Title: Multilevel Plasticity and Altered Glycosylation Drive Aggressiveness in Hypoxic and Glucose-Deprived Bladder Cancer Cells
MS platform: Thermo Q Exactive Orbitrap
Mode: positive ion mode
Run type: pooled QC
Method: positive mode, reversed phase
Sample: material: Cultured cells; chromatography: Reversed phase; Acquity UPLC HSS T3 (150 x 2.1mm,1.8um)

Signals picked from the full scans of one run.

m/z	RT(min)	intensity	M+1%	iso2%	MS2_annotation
600.5246	11.19	4.7e5	-	-
537.5058	11.19	4.6e5	-	-
137.0210	11.23	5.2e5	-	-
135.9801	11.25	6.1e5	-	-
587.5212	11.28	1.1e6	44	-
563.5213	11.28	1.1e6	-	-	C37H71OS+
575.5213	11.28	1.1e6	42	-
573.5055	11.28	1.1e6	-	-
585.5054	11.28	9.1e5	-	-
597.5054	11.28	7.0e5	-	-
589.5371	11.28	5.4e5	-	-
547.4899	11.28	4.7e5	-	-
583.4897	11.28	4.4e5	-	-
562.5094	11.28	4.3e5	-	-
611.5207	11.28	4.0e5	-	-
284.2945	11.30	4.0e6	19	-
136.0166	11.30	6.1e5	-	-
577.5371	11.30	5.6e5	-	-
136.0171	11.32	5.6e5	-	-
363.2526	11.34	6.1e5	24	-
135.9786	11.41	5.6e5	-	-
310.3101	11.45	9.1e5	20	-
89.0715	11.54	1.5e6	-	-
427.3779	11.59	5.1e5	27	-	C26H51O4+
136.0163	11.70	5.0e5	-	-
136.0170	11.90	4.6e5	-	-
135.9794	11.94	5.2e5	-	-
628.1934	12.08	4.9e5	60	38
136.0164	12.08	4.5e5	-	-
536.1650	12.10	9.6e5	-	-
537.1656	12.17	4.8e5	-	-
136.0166	12.41	5.0e5	-	-
195.1227	12.50	4.9e5	-	-
135.9797	12.57	5.7e5	-	-
429.2398	12.59	8.0e5	30	-
113.1328	12.59	5.6e5	-	-
391.2835	12.61	4.1e7	26	4
149.0233	12.61	1.9e7	9	1
413.2657	12.61	2.8e6	26	-
121.0286	12.61	9.1e5	-	-
